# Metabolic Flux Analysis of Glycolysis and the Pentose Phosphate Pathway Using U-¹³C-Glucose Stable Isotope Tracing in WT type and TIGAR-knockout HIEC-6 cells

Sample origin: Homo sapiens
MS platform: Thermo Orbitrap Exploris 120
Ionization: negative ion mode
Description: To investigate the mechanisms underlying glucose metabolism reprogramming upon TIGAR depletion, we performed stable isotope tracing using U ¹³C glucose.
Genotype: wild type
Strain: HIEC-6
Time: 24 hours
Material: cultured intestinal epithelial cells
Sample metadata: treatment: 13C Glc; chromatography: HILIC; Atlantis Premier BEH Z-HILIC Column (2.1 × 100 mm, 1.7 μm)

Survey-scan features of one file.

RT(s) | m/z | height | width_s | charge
235 | 120.0316 | 3.0e5 | 13 | -
235 | 1011.3243 | 2.8e5 | 4 | -
235 | 192.9814 | 2.0e5 | 6 | -
235 | 773.2035 | 1.2e6 | 2 | -
235 | 485.2027 | 8.9e5 | 4 | -
235 | 235.0757 | 4.4e5 | 2 | -
235 | 281.0983 | 4.3e5 | 3 | -
235 | 531.1097 | 4.1e5 | 4 | -
235 | 174.8288 | 2.5e5 | 5 | -
235 | 236.8771 | 2.4e5 | 3 | -
235 | 173.0568 | 1.8e6 | 2 | 1
235 | 201.0710 | 1.3e6 | 4 | -
235 | 411.1553 | 7.0e5 | 2 | -
235 | 99.9258 | 4.7e5 | 7 | -
235 | 355.0276 | 4.4e5 | 4 | -
235 | 236.8461 | 4.2e5 | 3 | -
235 | 513.1336 | 3.1e5 | 3 | -
236 | 108.0294 | 9.7e5 | 3 | -
236 | 283.2643 | 4.0e5 | 28 | -
236 | 134.0472 | 3.5e5 | 4 | -
236 | 118.9926 | 3.1e5 | 2 | -
236 | 255.2330 | 8.7e5 | 26 | -
236 | 773.2263 | 8.6e5 | 5 | 1
236 | 272.9820 | 7.2e5 | 3 | -
236 | 114.9493 | 7.1e5 | 6 | -
236 | 85.5790 | 3.8e5 | 4 | -
236 | 114.9199 | 2.4e5 | 2 | -
236 | 85.4681 | 2.2e5 | 4 | -
236 | 569.0877 | 1.3e6 | 5 | -
236 | 757.2523 | 6.2e5 | 2 | -
236 | 134.0370 | 4.0e5 | 2 | -
236 | 190.9860 | 3.4e5 | 23 | -
236 | 650.0436 | 2.5e5 | 1 | -
237 | 135.8948 | 1.9e6 | 5 | -
237 | 165.0508 | 1.8e6 | 2 | -
237 | 141.0169 | 1.5e6 | 2 | -
237 | 167.8344 | 1.2e6 | 1 | -
237 | 309.0024 | 1.1e6 | 2 | -
237 | 191.9838 | 8.5e5 | 18 | -
237 | 85.0043 | 5.7e5 | 2 | -
237 | 392.9815 | 5.1e5 | 5 | -
237 | 540.0702 | 2.5e5 | 1 | -
237 | 364.9645 | 2.2e5 | 2 | -
237 | 132.9002 | 8.2e5 | 8 | -
237 | 194.9058 | 6.8e5 | 1 | -
237 | 192.8562 | 5.5e5 | 1 | -
237 | 452.0071 | 2.1e5 | 2 | -
237 | 144.8664 | 9.0e5 | 2 | -
237 | 235.9790 | 3.2e5 | 22 | -
237 | 153.8686 | 2.0e5 | 3 | -
237 | 322.0691 | 2.0e6 | 2 | -
237 | 190.8593 | 7.7e5 | 2 | -
237 | 146.8634 | 6.8e5 | 2 | -
237 | 236.9769 | 5.1e5 | 24 | -
237 | 338.0430 | 2.3e5 | 2 | -
237 | 73.0295 | 2.0e5 | 3 | -
238 | 295.0501 | 1.6e6 | 2 | 1
238 | 170.8332 | 7.7e5 | 2 | -
238 | 117.9287 | 6.9e5 | 2 | -
238 | 172.8301 | 3.7e5 | 3 | -
238 | 162.8425 | 2.1e5 | 2 | -
238 | 135.8948 | 1.7e6 | 1 | 1
238 | 217.0030 | 7.3e5 | 5 | -
238 | 210.9313 | 2.5e5 | 2 | -
238 | 88.0404 | 2.3e5 | 1 | -
238 | 94.9251 | 2.9e5 | 2 | -
238 | 187.8848 | 2.0e5 | 3 | -
238 | 213.9263 | 2.0e5 | 3 | -
238 | 160.9355 | 1.8e6 | 2 | -
238 | 159.9392 | 9.1e5 | 3 | -
238 | 195.9059 | 7.0e5 | 1 | -
238 | 108.0294 | 6.3e5 | 1 | -
238 | 114.9341 | 5.1e5 | 3 | -
238 | 236.9529 | 4.4e5 | 1 | -
238 | 92.9280 | 4.1e5 | 2 | -
238 | 142.9249 | 4.1e5 | 2 | -
238 | 238.9688 | 2.8e5 | 4 | -
238 | 118.9270 | 2.6e5 | 3 | -
238 | 192.9114 | 2.6e5 | 1 | -
238 | 156.9446 | 2.4e5 | 4 | -
239 | 255.0648 | 7.4e5 | 1 | -
239 | 119.0170 | 6.2e5 | 1 | -
239 | 118.0510 | 3.6e5 | 1 | -
239 | 83.0254 | 2.4e5 | 2 | -
239 | 74.0247 | 2.1e5 | 3 | -
239 | 317.9767 | 1.9e6 | 3 | 1
239 | 565.1037 | 1.2e6 | 1 | -
239 | 483.1007 | 1.2e6 | 1 | -
239 | 647.1069 | 8.4e5 | 1 | -
239 | 316.9787 | 6.3e5 | 2 | -
239 | 401.0974 | 6.0e5 | 1 | -
239 | 143.9914 | 3.6e5 | 1 | -
239 | 563.9859 | 1.3e6 | 5 | -
239 | 398.9819 | 1.2e6 | 4 | -
239 | 649.0095 | 1.1e6 | 2 | -
239 | 567.0065 | 1.1e6 | 2 | -
239 | 731.0126 | 1.1e6 | 1 | -
239 | 645.9891 | 9.2e5 | 5 | -
239 | 562.9881 | 9.1e5 | 2 | -
239 | 727.9924 | 6.8e5 | 2 | -
239 | 201.0255 | 6.4e5 | 5 | -
239 | 509.0216 | 6.3e5 | 1 | -
239 | 492.9901 | 6.0e5 | 1 | -
239 | 729.1101 | 5.8e5 | 1 | -
239 | 345.0155 | 4.7e5 | 1 | -
240 | 446.9818 | 1.8e6 | 4 | -
240 | 127.0013 | 1.1e6 | 3 | -
240 | 882.0524 | 7.3e5 | 2 | -
240 | 96.7569 | 5.4e5 | 1 | -
240 | 715.0777 | 1.3e6 | 1 | -
240 | 223.0280 | 8.7e5 | 5 | -
240 | 137.7585 | 5.4e5 | 1 | -
240 | 291.0074 | 1.6e6 | 4 | -
240 | 937.0030 | 1.5e6 | 4 | -
240 | 1031.0277 | 9.6e5 | 2 | -
240 | 854.9999 | 1.7e6 | 4 | -
240 | 455.0135 | 1.3e6 | 8 | -
240 | 373.0105 | 1.2e6 | 8 | -
240 | 88.6722 | 1.0e6 | 11 | -
240 | 1014.5311 | 1.0e6 | 1 | -
240 | 1019.0064 | 8.0e5 | 1 | -
241 | 106.7838 | 1.5e6 | 2 | -
241 | 691.9978 | 1.0e6 | 2 | -
241 | 137.7589 | 7.5e5 | 3 | -
241 | 537.0166 | 2.0e6 | 3 | -
241 | 619.0193 | 1.8e6 | 2 | -
241 | 200.9726 | 1.0e6 | 2 | -
241 | 607.1429 | 9.7e5 | 13 | -
241 | 76.2561 | 8.4e5 | 8 | -
241 | 932.0262 | 7.4e5 | 3 | -
242 | 856.9975 | 6.3e5 | 3 | -
242 | 106.7838 | 1.8e6 | 9 | -
242 | 879.5466 | 1.3e6 | 3 | -
242 | 158.2599 | 6.7e5 | 11 | -
242 | 178.7610 | 6.1e5 | 8 | -
243 | 1014.0290 | 1.6e6 | 4 | -
243 | 973.5291 | 1.4e6 | 3 | -
243 | 882.0522 | 6.6e5 | 5 | -
243 | 552.0500 | 9.9e5 | 8 | -
243 | 137.7588 | 6.8e5 | 1 | -
243 | 117.2580 | 5.6e5 | 13 | -
244 | 1014.5310 | 9.7e5 | 2 | -
244 | 452.0197 | 1.9e6 | 2 | -
244 | 701.0225 | 1.4e6 | 6 | -
244 | 472.0370 | 1.3e6 | 12 | -
244 | 1045.0551 | 9.9e5 | 6 | -
244 | 510.0115 | 7.1e5 | 2 | -
244 | 780.0317 | 1.7e6 | 2 | -
244 | 904.0088 | 1.0e6 | 4 | -
244 | 932.5286 | 9.8e5 | 8 | -
244 | 616.0257 | 1.9e6 | 2 | -
244 | 370.0166 | 1.7e6 | 2 | -
244 | 698.0285 | 1.6e6 | 2 | -
244 | 800.0494 | 1.3e6 | 12 | -
244 | 862.0343 | 1.0e6 | 2 | -
245 | 990.0736 | 1.6e6 | 2 | -
245 | 469.0506 | 1.6e6 | 3 | -
245 | 633.0686 | 1.6e6 | 3 | -
245 | 1043.5514 | 1.5e6 | 5 | -
245 | 137.7588 | 7.1e5 | 3 | -
245 | 482.9859 | 6.4e5 | 1 | -
245 | 97.7837 | 6.1e5 | 10 | -
246 | 973.5292 | 1.6e6 | 3 | -
246 | 607.1491 | 8.4e5 | 2 | -
246 | 691.9968 | 8.2e5 | 4 | -
246 | 79.5607 | 1.7e6 | 4 | -
246 | 390.0336 | 1.0e6 | 7 | -
246 | 891.0257 | 1.0e6 | 4 | -
246 | 96.7571 | 7.0e5 | 7 | -
246 | 609.9942 | 6.4e5 | 3 | -
246 | 70.4491 | 2.0e6 | 8 | -
246 | 551.0042 | 1.8e6 | 9 | -
246 | 633.0007 | 1.6e6 | 8 | -
246 | 427.0187 | 7.7e5 | 2 | -
247 | 469.0120 | 1.2e6 | 2 | -
247 | 937.0031 | 5.0e5 | 2 | -
247 | 387.0426 | 1.9e6 | 2 | -
247 | 97.6723 | 1.8e6 | 7 | -
247 | 938.0815 | 1.4e6 | 4 | -
247 | 775.0789 | 1.4e6 | 4 | -
247 | 282.9757 | 1.0e6 | 7 | -
247 | 234.9896 | 5.3e5 | 2 | -
247 | 480.9985 | 4.8e5 | 2 | -
248 | 1020.0838 | 8.8e5 | 5 | -
248 | 305.0344 | 2.0e6 | 6 | -
248 | 551.0588 | 1.8e6 | 5 | -
248 | 124.0016 | 8.0e5 | 7 | -
248 | 82.0035 | 8.8e5 | 1 | -
248 | 977.8118 | 4.7e5 | 2 | -
248 | 1014.5306 | 1.3e6 | 5 | -
248 | 119.0543 | 1.1e6 | 4 | -
248 | 480.0009 | 9.8e5 | 3 | -
248 | 76.2560 | 6.8e5 | 3 | -
249 | 693.0759 | 1.4e6 | 4 | -
249 | 714.9969 | 1.3e6 | 4 | -
249 | 610.9874 | 1.1e6 | 2 | -
249 | 607.1345 | 6.6e5 | 7 | -
249 | 159.9392 | 4.8e5 | 2 | -
249 | 127.0013 | 1.0e6 | 11 | -
249 | 114.9493 | 8.4e5 | 5 | -
